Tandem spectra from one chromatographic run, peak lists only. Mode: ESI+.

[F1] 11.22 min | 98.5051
strong (>30%): 96.002 86.996
medium (5-30%): 90.938 92.922 85.999 88.015 80.007 95.958

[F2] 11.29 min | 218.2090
strong (>30%): 218.209
medium (5-30%): 110.092 153.930 193.943 194.936 214.931 215.019 116.953 171.089

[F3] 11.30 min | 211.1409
strong (>30%): 211.141
medium (5-30%): 86.089 183.148
weak (<5%): 154.079 98.053 186.953 168.033 153.883 166.118 114.084

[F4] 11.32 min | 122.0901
strong (>30%): 105.062
medium (5-30%): 122.090 106.067 79.045
weak (<5%): 105.030 108.955

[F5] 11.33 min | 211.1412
strong (>30%): 211.141
medium (5-30%): 86.088 183.144 114.084 154.070 107.038
weak (<5%): 185.159 195.002 95.078 188.016

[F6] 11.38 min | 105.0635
strong (>30%): 105.063
medium (5-30%): 79.047
weak (<5%): 77.027 103.074 103.095

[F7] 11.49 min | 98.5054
strong (>30%): 86.996 96.001
medium (5-30%): 90.939 96.033 86.000
weak (<5%): 95.953

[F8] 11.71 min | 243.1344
strong (>30%): 243.134
medium (5-30%): 203.142 181.155 80.049 184.107 177.961 211.025 98.054 221.009
weak (<5%): 113.963

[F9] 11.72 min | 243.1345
strong (>30%): 243.133
medium (5-30%): 201.977 106.057 141.098 127.120 201.100 227.140

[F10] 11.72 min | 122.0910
strong (>30%): 105.064 122.092
medium (5-30%): 106.065

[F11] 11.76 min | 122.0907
strong (>30%): 105.063
medium (5-30%): 122.091 106.068
weak (<5%): 103.051 79.039

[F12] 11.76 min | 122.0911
strong (>30%): 105.063 122.092
medium (5-30%): 106.067
weak (<5%): 103.048

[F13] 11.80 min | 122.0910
strong (>30%): 105.064
medium (5-30%): 106.065 122.091
weak (<5%): 99.942

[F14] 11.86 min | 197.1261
strong (>30%): 197.128
medium (5-30%): 124.107 103.049 171.159 138.118 133.053 173.974 100.071
weak (<5%): 98.052 169.129

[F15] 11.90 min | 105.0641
strong (>30%): 105.063
medium (5-30%): 79.046

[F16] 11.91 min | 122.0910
strong (>30%): 105.064 122.092
medium (5-30%): 106.065 105.034 79.045
weak (<5%): 81.022 116.969

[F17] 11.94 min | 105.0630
strong (>30%): 105.063
medium (5-30%): 79.048

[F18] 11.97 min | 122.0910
strong (>30%): 105.064 122.090
medium (5-30%): 106.069
weak (<5%): 80.041

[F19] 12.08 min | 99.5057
strong (>30%): 97.003
medium (5-30%): 98.005 88.011 87.997 92.997 74.929 86.996

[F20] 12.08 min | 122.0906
strong (>30%): 105.064
medium (5-30%): 122.093 106.065
weak (<5%): 107.009 107.074 104.914 105.038

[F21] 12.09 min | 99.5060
strong (>30%): 97.003 87.998
medium (5-30%): 98.000 96.006 86.992 97.111

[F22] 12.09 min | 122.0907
strong (>30%): 105.063
medium (5-30%): 106.064

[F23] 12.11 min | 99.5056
strong (>30%): 97.004 86.997 87.996
medium (5-30%): 97.998 83.080 78.991
weak (<5%): 97.130

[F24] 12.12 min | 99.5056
strong (>30%): 97.003 87.999 86.994 96.003
medium (5-30%): 97.998 97.080 77.992
weak (<5%): 92.942 74.929

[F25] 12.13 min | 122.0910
strong (>30%): 105.063
medium (5-30%): 113.958 122.088 99.942 79.043 95.040 98.001
weak (<5%): 110.011

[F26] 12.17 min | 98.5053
strong (>30%): 86.996 96.003 97.002
medium (5-30%): 87.997 85.997 87.985 78.990
weak (<5%): 92.943 80.958 89.938

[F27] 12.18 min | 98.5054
strong (>30%): 96.003 86.997
medium (5-30%): 97.000 90.942 87.998 80.008
weak (<5%): 88.085

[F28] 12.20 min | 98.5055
strong (>30%): 96.003 86.996
medium (5-30%): 87.997 97.002 85.999 90.941 82.989 95.003

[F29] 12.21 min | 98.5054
strong (>30%): 96.002 86.997
medium (5-30%): 97.003 87.999 82.987 85.997 96.116
weak (<5%): 90.939 95.005 87.120

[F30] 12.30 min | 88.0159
strong (>30%): 84.494 86.000

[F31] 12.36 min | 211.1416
strong (>30%): 211.143
medium (5-30%): 86.088 183.134 84.954 125.059 186.985 97.095 155.077
weak (<5%): 194.969 192.993

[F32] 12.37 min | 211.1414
strong (>30%): 211.143
medium (5-30%): 86.089 149.935 147.026 183.147 98.054 146.010 82.057 84.950 192.972

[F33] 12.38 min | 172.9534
strong (>30%): 131.926 149.935
medium (5-30%): 169.949 133.923 149.007 161.059 96.927 125.951 84.955 138.955

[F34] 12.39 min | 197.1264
strong (>30%): 197.129
medium (5-30%): 169.126 169.990 182.074 154.063 159.050 175.982 192.017 124.108 180.084

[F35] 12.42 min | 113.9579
strong (>30%): 90.940 113.957
medium (5-30%): 100.939 98.997 108.952 86.969 96.000 84.937 102.937 105.930

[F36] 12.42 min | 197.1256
strong (>30%): 197.126
medium (5-30%): 98.053 154.071 182.073 98.979 141.135 142.111 187.960 143.972 115.955

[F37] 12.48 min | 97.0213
strong (>30%): 86.996 76.996 94.004

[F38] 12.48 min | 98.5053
strong (>30%): 86.996 96.001
medium (5-30%): 86.003 88.017 97.003 87.997 95.002 90.943

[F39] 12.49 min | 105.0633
strong (>30%): 105.064
medium (5-30%): 103.048 81.005 99.017
weak (<5%): 80.983 79.045 93.012

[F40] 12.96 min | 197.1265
strong (>30%): 197.126
medium (5-30%): 154.067 169.130 98.053 124.106 174.975
weak (<5%): 156.954 194.006 166.966 116.972

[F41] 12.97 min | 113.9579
strong (>30%): 113.957 108.949
medium (5-30%): 81.981 90.946 110.846

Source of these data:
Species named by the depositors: Homo sapiens
Mass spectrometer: maXis
Study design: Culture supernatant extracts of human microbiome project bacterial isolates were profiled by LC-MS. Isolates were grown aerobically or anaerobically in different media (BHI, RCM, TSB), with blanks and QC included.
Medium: tryptic soy broth
Method: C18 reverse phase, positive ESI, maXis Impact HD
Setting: aerobic
Strain: Actinomyces sp. F0386
Material: culture supernatant
Extract: SPE, 100% methanol elution
Project: HMP cultures full set
